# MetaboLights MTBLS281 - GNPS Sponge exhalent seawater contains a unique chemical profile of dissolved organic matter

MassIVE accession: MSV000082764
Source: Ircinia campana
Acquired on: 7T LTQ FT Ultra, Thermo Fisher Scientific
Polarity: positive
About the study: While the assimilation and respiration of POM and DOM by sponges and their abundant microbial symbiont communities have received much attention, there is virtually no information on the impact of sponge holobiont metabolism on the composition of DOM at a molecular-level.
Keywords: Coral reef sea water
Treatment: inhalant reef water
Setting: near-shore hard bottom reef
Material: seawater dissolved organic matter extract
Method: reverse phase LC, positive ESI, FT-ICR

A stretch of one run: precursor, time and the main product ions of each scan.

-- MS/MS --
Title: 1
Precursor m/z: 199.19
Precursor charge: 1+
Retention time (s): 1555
m/e | Intensity
80.904 | 179
82.980 | 143
94.093 | 47
96.959 | 243
98.090 | 184
107.996 | 124
109.971 | 48
110.917 | 75
124.939 | 125
139.116 | 267
140.155 | 126
153.135 | 220
154.160 | 44
157.132 | 229
163.011 | 122
171.056 | 275
181.083 | 1000
181.923 | 174

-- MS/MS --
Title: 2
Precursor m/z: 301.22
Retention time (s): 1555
m/e | Intensity
162.956 | 140
173.122 | 113
219.232 | 314
227.221 | 158
229.009 | 115
230.956 | 110
232.983 | 111
240.305 | 157
241.144 | 175
242.204 | 180
244.896 | 166
256.171 | 160
257.165 | 289
260.011 | 158
265.214 | 125
273.099 | 223
283.160 | 1000
284.178 | 377

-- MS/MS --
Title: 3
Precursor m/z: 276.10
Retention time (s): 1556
m/e | Intensity
147.912 | 43
180.950 | 51
188.135 | 89
190.054 | 88
203.057 | 107
215.933 | 113
216.968 | 88
230.182 | 170
231.135 | 62
232.129 | 215
232.976 | 88
234.038 | 141
240.158 | 82
247.252 | 61
248.165 | 107
249.178 | 41
258.143 | 1000
259.102 | 104

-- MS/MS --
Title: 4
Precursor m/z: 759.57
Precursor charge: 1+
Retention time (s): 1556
m/e | Intensity
387.030 | 315
412.339 | 407
421.085 | 507
467.168 | 407
476.483 | 324
547.220 | 483
608.339 | 369
642.196 | 493
679.578 | 1000
684.182 | 599
691.417 | 356
704.956 | 302
715.118 | 781
718.065 | 371
727.250 | 296
730.923 | 364
741.108 | 933
741.659 | 305

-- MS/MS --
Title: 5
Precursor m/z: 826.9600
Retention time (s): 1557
m/e | Intensity
328.258 | 333
486.162 | 458
517.167 | 274
532.840 | 283
559.181 | 304
567.234 | 293
568.111 | 659
606.284 | 300
609.166 | 447
612.218 | 1000
652.278 | 754
664.089 | 385
669.148 | 741
707.379 | 303
729.319 | 616
747.161 | 305
754.125 | 298
782.291 | 771

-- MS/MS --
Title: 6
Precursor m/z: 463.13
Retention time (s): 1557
m/e | Intensity
281.300 | 125
297.335 | 116
346.193 | 94
349.083 | 110
395.276 | 162
399.403 | 92
405.337 | 148
416.086 | 110
417.170 | 105
418.169 | 138
419.266 | 126
420.168 | 137
427.249 | 114
430.323 | 96
434.371 | 116
444.287 | 571
445.157 | 1000
446.334 | 241

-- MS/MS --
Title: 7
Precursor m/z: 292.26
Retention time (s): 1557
m/e | Intensity
218.102 | 50
219.174 | 1000
232.211 | 75
233.118 | 94
234.154 | 62
246.071 | 42
248.219 | 116
249.202 | 45
249.958 | 62
251.198 | 48
264.215 | 64
265.043 | 43
274.096 | 497
275.062 | 229
276.045 | 58

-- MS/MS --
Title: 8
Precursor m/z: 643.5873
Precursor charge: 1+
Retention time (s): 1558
m/e | Intensity
333.249 | 182
387.450 | 246
410.022 | 443
411.117 | 258
430.271 | 324
456.279 | 191
516.075 | 220
532.335 | 171
576.971 | 495
593.080 | 229
598.040 | 396
599.293 | 584
600.407 | 260
606.789 | 252
613.318 | 168
624.958 | 1000
625.584 | 495
626.206 | 442

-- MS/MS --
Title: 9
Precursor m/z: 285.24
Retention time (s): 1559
m/e | Intensity
216.802 | 80
223.124 | 55
225.164 | 57
226.154 | 78
235.156 | 154
239.077 | 80
240.138 | 75
242.145 | 56
243.127 | 57
244.096 | 76
249.080 | 49
253.044 | 1000
257.183 | 110
267.090 | 300
268.069 | 149
269.070 | 46
270.925 | 88

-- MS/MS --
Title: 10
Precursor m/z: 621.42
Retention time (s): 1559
m/e | Intensity
247.203 | 390
349.072 | 354
389.241 | 363
469.150 | 361
491.183 | 450
495.898 | 353
519.215 | 347
534.417 | 390
563.284 | 623
575.217 | 851
578.359 | 459
579.541 | 430
583.347 | 357
589.329 | 560
591.320 | 402
593.113 | 489
603.246 | 1000
604.253 | 665

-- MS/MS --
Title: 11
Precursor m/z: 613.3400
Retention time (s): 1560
m/e | Intensity
290.994 | 228
335.298 | 175
365.091 | 148
368.985 | 202
387.244 | 209
443.342 | 138
481.235 | 189
517.114 | 243
532.114 | 147
532.834 | 125
533.535 | 250
544.845 | 130
569.585 | 245
570.117 | 214
571.253 | 177
585.216 | 255
586.319 | 197
595.152 | 1000

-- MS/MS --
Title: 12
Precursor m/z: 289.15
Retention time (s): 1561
m/e | Intensity
191.013 | 81
201.229 | 105
216.074 | 82
229.176 | 256
230.195 | 166
231.017 | 80
243.196 | 338
244.131 | 121
245.037 | 104
246.155 | 198
247.149 | 208
252.880 | 107
257.124 | 158
260.139 | 101
260.977 | 252
270.215 | 144
271.035 | 1000
272.202 | 247

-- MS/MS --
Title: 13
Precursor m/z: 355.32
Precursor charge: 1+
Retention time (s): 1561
m/e | Intensity
241.277 | 75
269.998 | 61
281.087 | 96
296.185 | 133
299.003 | 55
309.290 | 136
310.148 | 128
311.202 | 244
312.211 | 121
313.075 | 766
314.113 | 986
323.173 | 82
325.109 | 65
328.186 | 138
331.043 | 174
332.198 | 155
337.116 | 1000
338.076 | 368

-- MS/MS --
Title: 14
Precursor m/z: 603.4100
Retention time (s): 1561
m/e | Intensity
204.051 | 156
213.176 | 222
375.329 | 1000
381.305 | 184
390.176 | 363
392.434 | 284
417.224 | 224
428.213 | 171
446.243 | 174
460.355 | 154
499.106 | 360
521.096 | 481
531.464 | 171
532.119 | 195
558.307 | 189
560.415 | 209
576.422 | 182
584.997 | 348

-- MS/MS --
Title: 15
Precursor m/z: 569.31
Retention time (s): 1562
m/e | Intensity
313.253 | 125
399.128 | 132
419.975 | 120
474.915 | 121
481.255 | 111
485.272 | 129
487.204 | 150
501.280 | 150
506.605 | 118
525.262 | 123
526.207 | 218
532.423 | 184
532.976 | 103
533.846 | 207
547.826 | 123
550.313 | 257
551.167 | 1000
552.159 | 143

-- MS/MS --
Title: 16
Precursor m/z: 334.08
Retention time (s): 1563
m/e | Intensity
187.943 | 123
236.118 | 85
261.169 | 60
272.127 | 113
274.250 | 73
275.087 | 145
276.105 | 171
287.242 | 104
288.169 | 210
289.160 | 82
290.302 | 62
292.191 | 111
303.031 | 55
305.164 | 67
306.147 | 182
315.135 | 275
316.093 | 1000
317.143 | 170

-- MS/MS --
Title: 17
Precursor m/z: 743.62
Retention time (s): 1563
m/e | Intensity
258.227 | 784
321.258 | 473
340.799 | 363
344.729 | 329
357.168 | 338
449.223 | 345
452.093 | 1000
475.352 | 302
481.550 | 386
519.314 | 373
529.331 | 470
553.457 | 707
616.315 | 303
655.615 | 421
684.441 | 787
700.226 | 451
707.491 | 328
725.237 | 950

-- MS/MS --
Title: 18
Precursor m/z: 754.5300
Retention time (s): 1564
m/e | Intensity
306.141 | 67
383.165 | 40
390.215 | 60
549.783 | 69
554.146 | 42
571.566 | 136
587.155 | 98
618.404 | 56
662.516 | 44
687.096 | 51
695.382 | 1000
708.165 | 52
736.298 | 120
737.551 | 43

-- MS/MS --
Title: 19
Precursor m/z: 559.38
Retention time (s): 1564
m/e | Intensity
249.203 | 80
372.243 | 65
390.145 | 185
393.273 | 124
401.203 | 96
443.128 | 64
449.211 | 83
497.330 | 180
498.185 | 65
513.023 | 123
514.205 | 103
515.289 | 290
516.381 | 125
523.038 | 147
531.027 | 126
541.042 | 1000
542.083 | 254
543.003 | 66

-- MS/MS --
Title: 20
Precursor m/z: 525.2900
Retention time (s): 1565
m/e | Intensity
288.118 | 116
323.398 | 96
376.168 | 99
383.252 | 101
408.327 | 108
451.155 | 120
457.233 | 249
461.018 | 161
463.200 | 224
464.030 | 116
465.135 | 144
478.941 | 189
480.060 | 100
481.275 | 414
482.202 | 256
489.195 | 154
507.075 | 1000
508.177 | 148

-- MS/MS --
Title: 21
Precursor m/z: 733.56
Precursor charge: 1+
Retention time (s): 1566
m/e | Intensity
279.039 | 740
325.049 | 452
344.138 | 461
446.431 | 529
477.396 | 571
499.234 | 814
507.299 | 521
541.354 | 548
574.232 | 646
574.984 | 490
577.895 | 396
581.310 | 792
661.303 | 384
687.260 | 714
689.135 | 530
697.426 | 654
704.983 | 1000
715.206 | 890

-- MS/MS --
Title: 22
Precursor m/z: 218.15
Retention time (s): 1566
m/e | Intensity
126.103 | 273
136.007 | 312
138.115 | 148
148.033 | 136
160.080 | 181
161.089 | 143
162.162 | 312
167.955 | 676
172.059 | 482
173.999 | 284
175.059 | 242
176.101 | 437
177.139 | 201
185.947 | 383
189.117 | 153
190.030 | 333
199.916 | 1000
201.140 | 254

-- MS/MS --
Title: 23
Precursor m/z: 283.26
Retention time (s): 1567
m/e | Intensity
149.159 | 82
209.156 | 73
211.057 | 110
222.055 | 83
223.267 | 237
224.092 | 264
237.133 | 690
239.194 | 197
240.149 | 144
242.086 | 135
247.141 | 72
247.971 | 193
255.149 | 170
256.231 | 169
265.166 | 1000
266.075 | 270
267.016 | 69
269.228 | 69

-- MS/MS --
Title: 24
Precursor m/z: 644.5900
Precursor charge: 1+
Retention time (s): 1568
m/e | Intensity
281.032 | 211
352.816 | 278
362.279 | 159
393.907 | 216
447.300 | 264
480.341 | 184
484.255 | 203
508.893 | 225
517.239 | 355
546.157 | 182
565.338 | 245
576.971 | 540
598.195 | 183
600.041 | 189
601.227 | 771
602.334 | 343
616.332 | 197
626.161 | 1000

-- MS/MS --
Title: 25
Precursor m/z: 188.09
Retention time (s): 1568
m/e | Intensity
84.100 | 73
94.965 | 213
97.071 | 52
110.071 | 61
115.054 | 67
119.951 | 58
121.926 | 69
126.006 | 236
129.096 | 60
141.961 | 179
146.108 | 389
147.183 | 320
152.141 | 100
158.822 | 204
159.999 | 411
170.025 | 1000
170.871 | 116
173.223 | 278

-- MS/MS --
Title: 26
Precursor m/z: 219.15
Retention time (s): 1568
m/e | Intensity
121.110 | 41
149.062 | 41
160.126 | 42
161.136 | 90
162.036 | 42
163.112 | 44
164.912 | 43
168.895 | 41
173.221 | 55
176.068 | 134
177.099 | 219
178.124 | 97
189.112 | 149
191.034 | 102
201.019 | 312
202.101 | 205
203.075 | 1000

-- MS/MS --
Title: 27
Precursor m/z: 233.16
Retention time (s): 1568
m/e | Intensity
151.006 | 61
163.080 | 53
164.997 | 128
172.969 | 63
174.111 | 53
177.074 | 42
187.070 | 151
187.983 | 97
189.073 | 200
190.165 | 145
191.075 | 272
192.029 | 43
203.094 | 263
205.081 | 262
215.077 | 1000
216.097 | 200
218.143 | 87

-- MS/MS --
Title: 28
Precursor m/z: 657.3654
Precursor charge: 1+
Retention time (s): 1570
m/e | Intensity
293.204 | 48
321.223 | 30
360.418 | 42
375.150 | 45
407.161 | 30
415.296 | 30
478.372 | 87
498.984 | 43
522.231 | 29
537.236 | 71
559.190 | 35
589.131 | 52
593.525 | 61
614.088 | 103
638.386 | 90
639.274 | 152
640.414 | 89
657.362 | 1000

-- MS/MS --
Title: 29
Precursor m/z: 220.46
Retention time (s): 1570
m/e | Intensity
95.094 | 83
109.058 | 76
153.068 | 93
160.997 | 140
162.058 | 158
164.172 | 109
174.031 | 237
175.052 | 123
177.076 | 226
178.188 | 264
179.025 | 181
190.169 | 118
192.166 | 306
193.238 | 110
202.026 | 1000
203.102 | 837
204.039 | 326
205.082 | 80

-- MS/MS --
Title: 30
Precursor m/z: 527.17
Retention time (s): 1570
m/e | Intensity
281.213 | 147
323.101 | 156
332.054 | 170
345.083 | 142
367.227 | 276
456.346 | 225
467.188 | 237
469.110 | 197
482.282 | 241
483.171 | 454
484.191 | 174
491.272 | 195
492.334 | 129
498.398 | 238
508.180 | 227
509.323 | 1000
510.097 | 276
512.449 | 158

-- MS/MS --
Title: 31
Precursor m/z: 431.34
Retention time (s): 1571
m/e | Intensity
372.247 | 51
387.157 | 82
388.221 | 88
403.189 | 72
404.313 | 44
413.204 | 1000
414.170 | 155

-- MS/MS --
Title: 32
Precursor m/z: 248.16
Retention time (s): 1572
m/e | Intensity
148.110 | 68
150.156 | 138
164.162 | 67
177.103 | 62
185.048 | 69
188.143 | 109
189.131 | 153
189.979 | 122
201.961 | 151
204.116 | 227
205.096 | 92
206.012 | 383
211.985 | 99
219.131 | 77
220.150 | 264
230.076 | 1000
231.112 | 309
233.157 | 94

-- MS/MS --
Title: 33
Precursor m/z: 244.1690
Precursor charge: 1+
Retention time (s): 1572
m/e | Intensity
158.157 | 73
170.104 | 79
185.114 | 130
186.234 | 106
187.201 | 63
196.996 | 69
200.231 | 155
201.036 | 193
202.113 | 470
203.128 | 244
208.103 | 102
212.008 | 65
214.193 | 70
215.930 | 365
217.015 | 120
226.036 | 1000
227.095 | 407
229.129 | 307

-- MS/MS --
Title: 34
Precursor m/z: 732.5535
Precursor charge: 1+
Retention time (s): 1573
m/e | Intensity
359.146 | 237
366.283 | 548
372.759 | 271
385.425 | 207
420.203 | 510
467.319 | 303
477.358 | 467
481.973 | 228
483.182 | 288
510.347 | 241
572.636 | 298
614.065 | 292
646.740 | 417
688.306 | 540
689.266 | 256
702.072 | 301
714.117 | 1000
714.681 | 292

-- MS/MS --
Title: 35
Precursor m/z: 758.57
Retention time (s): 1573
m/e | Intensity
349.283 | 493
359.057 | 535
380.056 | 464
401.026 | 822
405.087 | 456
421.803 | 556
509.485 | 573
535.295 | 667
624.202 | 730
646.390 | 500
660.353 | 523
662.398 | 995
677.409 | 1000
690.583 | 546
714.209 | 637
715.257 | 608
722.446 | 488
731.529 | 658

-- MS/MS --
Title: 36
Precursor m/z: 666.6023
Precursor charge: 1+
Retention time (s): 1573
m/e | Intensity
244.089 | 228
329.186 | 219
341.107 | 235
354.162 | 216
354.996 | 298
523.148 | 186
541.017 | 365
547.388 | 200
550.028 | 248
587.189 | 356
603.157 | 265
609.321 | 221
622.753 | 196
631.379 | 657
635.157 | 272
640.503 | 238
649.397 | 1000
650.216 | 447

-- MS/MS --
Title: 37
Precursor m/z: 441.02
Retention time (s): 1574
m/e | Intensity
361.214 | 85
367.172 | 111
369.342 | 92
380.205 | 110
382.219 | 110
383.196 | 149
394.251 | 99
395.212 | 287
396.188 | 272
397.264 | 253
399.106 | 87
404.296 | 89
405.318 | 214
411.268 | 96
412.129 | 85
413.251 | 225
422.174 | 426
423.133 | 1000

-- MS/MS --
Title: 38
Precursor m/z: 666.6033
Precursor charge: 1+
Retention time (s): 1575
m/e | Intensity
254.084 | 449
284.863 | 214
293.033 | 267
384.898 | 156
393.262 | 153
398.977 | 165
541.062 | 157
580.141 | 530
586.490 | 171
593.258 | 246
594.408 | 191
622.388 | 570
623.215 | 423
630.159 | 386
637.276 | 194
648.335 | 1000
649.158 | 776
649.744 | 172

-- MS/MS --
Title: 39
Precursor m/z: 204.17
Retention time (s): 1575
m/e | Intensity
122.033 | 43
125.890 | 469
137.990 | 53
143.952 | 47
148.044 | 78
161.151 | 65
162.032 | 116
163.165 | 47
167.994 | 323
176.044 | 64
185.983 | 1000
187.006 | 93
188.995 | 137

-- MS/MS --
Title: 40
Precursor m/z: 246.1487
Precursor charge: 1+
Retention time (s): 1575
m/e | Intensity
175.036 | 185
175.986 | 92
186.064 | 129
186.969 | 118
188.108 | 109
190.128 | 100
200.091 | 156
200.982 | 132
202.137 | 172
202.966 | 205
204.188 | 174
214.157 | 121
215.047 | 220
217.143 | 119
218.262 | 222
228.111 | 1000
229.151 | 112
231.211 | 181

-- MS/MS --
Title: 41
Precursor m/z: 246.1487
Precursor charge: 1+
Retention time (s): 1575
m/e | Intensity
124.000 | 83
147.186 | 104
162.182 | 107
163.048 | 113
174.071 | 48
175.046 | 71
187.084 | 94
188.154 | 51
201.004 | 62
202.022 | 100
203.181 | 85
204.147 | 67
205.152 | 190
215.825 | 62
219.064 | 135
228.153 | 52
229.065 | 1000
230.153 | 100

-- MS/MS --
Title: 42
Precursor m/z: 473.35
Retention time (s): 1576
m/e | Intensity
327.945 | 55
345.230 | 57
355.120 | 59
392.099 | 56
411.068 | 116
413.220 | 1000
415.064 | 106
416.036 | 57
417.239 | 62
428.268 | 65
429.243 | 177
430.265 | 158
431.205 | 975
437.254 | 109
445.220 | 84
455.080 | 369
456.175 | 211
457.209 | 62

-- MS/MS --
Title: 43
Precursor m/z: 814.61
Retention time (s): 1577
m/e | Intensity
396.203 | 306
409.935 | 726
426.408 | 374
455.173 | 1000
471.334 | 397
506.282 | 343
517.436 | 564
547.673 | 755
569.076 | 724
645.334 | 515
729.785 | 312
733.317 | 299
752.471 | 550
770.108 | 441
778.280 | 574
791.701 | 321
796.229 | 725
797.057 | 571

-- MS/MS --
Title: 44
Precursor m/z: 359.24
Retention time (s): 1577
m/e | Intensity
202.062 | 91
237.195 | 65
239.895 | 69
264.171 | 66
274.165 | 123
298.328 | 70
300.193 | 120
301.227 | 138
313.051 | 119
313.977 | 83
315.092 | 193
316.139 | 86
331.152 | 137
332.073 | 122
340.099 | 92
341.084 | 1000
342.059 | 440
343.332 | 66

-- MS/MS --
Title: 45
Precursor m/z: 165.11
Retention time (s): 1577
m/e | Intensity
83.075 | 183
94.038 | 70
109.121 | 91
123.091 | 223
123.974 | 1000
137.042 | 70
137.951 | 57
146.973 | 308
148.071 | 793

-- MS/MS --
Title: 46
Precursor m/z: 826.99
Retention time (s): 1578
m/e | Intensity
278.984 | 351
387.280 | 229
511.009 | 398
525.396 | 506
547.399 | 978
568.200 | 299
604.465 | 376
622.764 | 222
663.901 | 1000
665.001 | 243
710.177 | 355
739.221 | 287
757.640 | 423
780.554 | 239
790.482 | 589
792.326 | 284
808.177 | 374
809.068 | 234

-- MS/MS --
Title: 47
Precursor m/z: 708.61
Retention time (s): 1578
m/e | Intensity
348.373 | 267
427.311 | 112
452.203 | 160
500.510 | 151
549.385 | 202
555.448 | 94
572.652 | 144
573.177 | 167
584.282 | 140
585.181 | 121
644.245 | 103
663.279 | 209
665.288 | 470
666.535 | 202
672.468 | 98
690.215 | 1000
690.924 | 441
691.484 | 327

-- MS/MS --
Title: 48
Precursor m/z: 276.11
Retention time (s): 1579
m/e | Intensity
164.167 | 65
186.143 | 69
188.111 | 64
190.228 | 120
205.208 | 112
206.200 | 67
216.133 | 167
217.201 | 75
219.175 | 70
230.075 | 227
231.046 | 69
232.095 | 126
233.276 | 133
234.155 | 102
248.178 | 112
257.203 | 72
258.145 | 1000
259.189 | 191

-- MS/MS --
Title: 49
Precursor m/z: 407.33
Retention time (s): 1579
m/e | Intensity
204.100 | 98
308.375 | 109
339.116 | 81
345.128 | 109
347.322 | 70
348.170 | 123
349.114 | 143
353.206 | 78
362.261 | 156
363.234 | 136
364.184 | 124
371.079 | 76
375.044 | 142
378.306 | 99
379.085 | 175
380.315 | 67
389.037 | 1000
390.073 | 328

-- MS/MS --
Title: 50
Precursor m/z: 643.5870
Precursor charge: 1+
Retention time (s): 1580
m/e | Intensity
249.992 | 177
391.216 | 179
406.152 | 229
454.285 | 257
507.338 | 224
527.215 | 526
556.256 | 182
572.417 | 248
581.396 | 309
586.404 | 169
587.145 | 190
599.368 | 752
600.464 | 177
604.262 | 182
607.354 | 252
608.242 | 296
610.987 | 309
625.056 | 1000

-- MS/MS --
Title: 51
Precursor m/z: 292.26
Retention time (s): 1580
m/e | Intensity
203.137 | 47
206.001 | 65
218.101 | 53
219.097 | 1000
220.119 | 50
230.139 | 60
232.279 | 45
233.073 | 57
234.282 | 48
246.072 | 123
247.078 | 95
248.150 | 87
249.144 | 83
250.179 | 45
264.247 | 101
265.194 | 64
274.117 | 406
275.183 | 217

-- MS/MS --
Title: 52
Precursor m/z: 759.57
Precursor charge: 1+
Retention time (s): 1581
m/e | Intensity
345.116 | 191
364.257 | 186
379.235 | 350
414.945 | 213
449.095 | 174
456.414 | 180
461.259 | 253
549.400 | 379
642.770 | 183
654.660 | 179
656.020 | 203
660.960 | 334
687.987 | 316
691.372 | 224
699.585 | 395
701.215 | 551
729.325 | 263
741.251 | 1000

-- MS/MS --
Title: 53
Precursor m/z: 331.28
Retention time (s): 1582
m/e | Intensity
271.300 | 72
272.062 | 61
285.135 | 57
286.238 | 89
287.196 | 60
303.206 | 75
313.132 | 1000
314.258 | 133

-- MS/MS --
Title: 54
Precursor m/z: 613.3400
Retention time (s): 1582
m/e | Intensity
264.166 | 195
275.224 | 200
317.153 | 192
332.066 | 193
451.106 | 281
472.064 | 223
489.889 | 301
495.092 | 175
541.202 | 318
545.368 | 198
551.637 | 257
552.305 | 193
555.457 | 262
567.127 | 394
567.951 | 240
569.352 | 513
595.001 | 804
595.607 | 1000

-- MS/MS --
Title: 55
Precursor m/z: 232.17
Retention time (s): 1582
m/e | Intensity
134.989 | 66
148.104 | 148
160.206 | 112
174.036 | 58
175.972 | 155
186.088 | 128
188.080 | 262
189.110 | 94
190.127 | 411
191.115 | 255
198.155 | 59
199.894 | 227
201.178 | 96
203.057 | 83
204.056 | 523
214.075 | 1000
215.230 | 342
217.220 | 130

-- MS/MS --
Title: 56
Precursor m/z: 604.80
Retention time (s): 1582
m/e | Intensity
233.152 | 399
387.304 | 232
426.246 | 189
485.049 | 301
489.182 | 181
515.305 | 179
528.240 | 206
545.466 | 191
546.319 | 434
560.167 | 649
561.209 | 226
569.359 | 179
573.117 | 201
575.326 | 416
577.207 | 247
586.136 | 1000
587.361 | 806
588.312 | 196

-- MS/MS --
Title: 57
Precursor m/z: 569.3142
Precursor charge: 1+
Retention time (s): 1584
m/e | Intensity
337.220 | 102
401.070 | 89
427.279 | 89
482.502 | 76
507.433 | 166
511.214 | 126
517.449 | 90
523.145 | 182
524.454 | 102
525.044 | 335
533.221 | 98
534.273 | 103
539.352 | 84
541.125 | 127
541.656 | 85
549.945 | 97
550.472 | 139
551.221 | 1000

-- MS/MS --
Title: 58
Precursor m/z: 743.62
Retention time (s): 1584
m/e | Intensity
352.316 | 138
409.391 | 133
469.403 | 129
489.339 | 132
503.257 | 139
554.247 | 140
562.183 | 153
590.574 | 138
611.452 | 160
621.553 | 403
636.769 | 193
648.423 | 153
655.554 | 158
681.283 | 130
683.077 | 239
700.378 | 256
724.958 | 1000
726.343 | 208

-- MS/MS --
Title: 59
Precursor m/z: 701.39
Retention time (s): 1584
m/e | Intensity
241.205 | 319
279.833 | 257
303.191 | 540
331.136 | 331
421.287 | 416
427.365 | 327
513.297 | 250
524.964 | 258
534.284 | 300
568.964 | 357
572.812 | 348
599.810 | 552
633.347 | 330
655.624 | 345
657.318 | 529
665.327 | 313
682.761 | 478
683.428 | 1000

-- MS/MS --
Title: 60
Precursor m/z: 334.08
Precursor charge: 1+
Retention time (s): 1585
m/e | Intensity
188.150 | 135
246.109 | 98
260.156 | 135
270.250 | 115
272.317 | 152
274.170 | 185
275.104 | 190
288.203 | 237
289.277 | 235
290.316 | 295
292.264 | 98
298.196 | 99
302.189 | 137
306.217 | 163
315.179 | 379
316.089 | 1000
317.181 | 303
318.694 | 96

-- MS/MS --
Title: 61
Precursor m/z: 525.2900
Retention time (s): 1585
m/e | Intensity
240.025 | 108
318.279 | 118
367.275 | 123
397.277 | 97
399.468 | 95
463.042 | 152
466.194 | 190
479.310 | 243
480.253 | 214
481.256 | 472
482.342 | 146
483.504 | 135
489.131 | 152
497.246 | 307
506.542 | 145
507.196 | 1000
508.174 | 488
510.204 | 163

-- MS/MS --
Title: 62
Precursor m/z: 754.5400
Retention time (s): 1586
m/e | Intensity
218.820 | 46
264.068 | 40
360.391 | 64
439.491 | 43
523.137 | 50
540.397 | 44
571.472 | 120
638.316 | 52
667.669 | 50
694.377 | 56
695.209 | 1000
709.629 | 42
736.425 | 104
737.184 | 86

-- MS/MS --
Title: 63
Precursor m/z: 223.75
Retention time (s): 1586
m/e | Intensity
138.917 | 137
149.042 | 101
162.925 | 204
164.107 | 349
165.052 | 293
165.944 | 96
177.078 | 252
178.105 | 209
179.098 | 187
179.995 | 95
181.142 | 124
182.128 | 137
182.904 | 270
195.038 | 99
196.056 | 178
205.109 | 855
206.069 | 1000
207.052 | 221

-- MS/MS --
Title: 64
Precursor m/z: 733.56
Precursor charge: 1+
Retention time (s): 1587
m/e | Intensity
336.981 | 465
397.148 | 206
413.039 | 542
427.364 | 227
433.340 | 452
526.996 | 226
572.295 | 252
606.846 | 550
651.525 | 295
654.244 | 392
669.516 | 423
679.130 | 591
687.546 | 315
689.051 | 280
697.190 | 343
705.514 | 395
715.206 | 1000
720.057 | 608

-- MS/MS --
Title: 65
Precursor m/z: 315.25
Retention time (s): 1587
m/e | Intensity
185.105 | 123
216.186 | 112
232.159 | 96
241.002 | 618
243.198 | 128
247.106 | 77
255.057 | 203
256.149 | 178
259.130 | 81
269.083 | 80
270.049 | 145
271.112 | 236
272.157 | 135
283.157 | 71
287.129 | 261
288.120 | 71
297.102 | 1000
298.170 | 493

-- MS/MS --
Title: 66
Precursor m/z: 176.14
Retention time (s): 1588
m/e | Intensity
81.052 | 168
94.981 | 102
108.984 | 345
118.079 | 136
120.058 | 736
130.047 | 121
132.929 | 195
133.989 | 1000
135.167 | 245
147.087 | 131
147.914 | 791
158.186 | 441
159.164 | 278
161.034 | 357
167.130 | 188

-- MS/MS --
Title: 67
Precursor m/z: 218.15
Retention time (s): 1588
m/e | Intensity
108.895 | 116
125.894 | 255
136.020 | 179
159.930 | 254
161.064 | 172
162.088 | 440
168.095 | 567
172.019 | 212
173.174 | 133
175.153 | 181
176.091 | 558
176.966 | 452
185.993 | 317
190.052 | 534
199.976 | 1000
201.146 | 225
202.071 | 186
203.097 | 504

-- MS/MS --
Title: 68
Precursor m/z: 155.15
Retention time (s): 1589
m/e | Intensity
72.986 | 1000
108.867 | 82
112.903 | 93
113.975 | 190
137.106 | 308
138.001 | 55

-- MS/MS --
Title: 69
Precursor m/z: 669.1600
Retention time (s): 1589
m/e | Intensity
336.136 | 226
362.131 | 200
390.314 | 224
442.358 | 202
468.361 | 303
486.142 | 188
534.206 | 194
553.197 | 289
562.402 | 205
601.195 | 211
611.275 | 312
622.208 | 319
627.267 | 202
640.119 | 437
640.938 | 491
650.066 | 1000
651.113 | 883
651.675 | 217

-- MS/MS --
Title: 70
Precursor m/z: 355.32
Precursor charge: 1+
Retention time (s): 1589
m/e | Intensity
273.104 | 59
281.104 | 82
285.308 | 69
295.119 | 98
296.097 | 97
297.089 | 81
299.166 | 53
310.202 | 87
311.183 | 117
312.094 | 152
313.225 | 792
314.161 | 1000
326.995 | 104
328.144 | 107
331.222 | 161
332.118 | 222
337.131 | 625
338.172 | 290

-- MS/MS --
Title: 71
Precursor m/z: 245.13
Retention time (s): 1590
m/e | Intensity
108.957 | 61
160.972 | 65
175.992 | 62
186.193 | 233
187.032 | 91
188.084 | 87
189.212 | 148
199.135 | 159
200.103 | 157
201.159 | 276
202.142 | 252
203.039 | 164
209.201 | 86
217.085 | 497
227.122 | 1000
228.196 | 177
229.283 | 114
230.099 | 113

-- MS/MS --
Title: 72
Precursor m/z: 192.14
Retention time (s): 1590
m/e | Intensity
80.886 | 130
105.958 | 57
107.994 | 48
118.887 | 709
120.918 | 68
121.928 | 383
134.163 | 130
135.010 | 217
136.094 | 469
137.966 | 50
145.962 | 267
147.980 | 535
150.114 | 978
151.042 | 558
163.197 | 157
174.037 | 1000
175.001 | 744
177.211 | 209

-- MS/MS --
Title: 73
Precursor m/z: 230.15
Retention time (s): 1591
m/e | Intensity
96.013 | 69
114.088 | 62
142.988 | 64
160.201 | 65
170.021 | 283
170.892 | 227
174.071 | 66
175.200 | 92
185.997 | 227
187.087 | 365
188.029 | 335
190.063 | 59
198.244 | 196
201.129 | 133
202.162 | 775
212.185 | 1000
213.078 | 435
215.073 | 359

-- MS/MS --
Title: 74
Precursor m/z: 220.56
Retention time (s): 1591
m/e | Intensity
147.982 | 136
150.017 | 148
161.077 | 151
161.943 | 176
163.190 | 142
164.141 | 137
175.056 | 241
176.005 | 220
177.148 | 236
178.115 | 476
179.046 | 236
190.112 | 125
191.147 | 136
192.049 | 215
193.112 | 203
202.050 | 917
203.046 | 1000
204.012 | 314
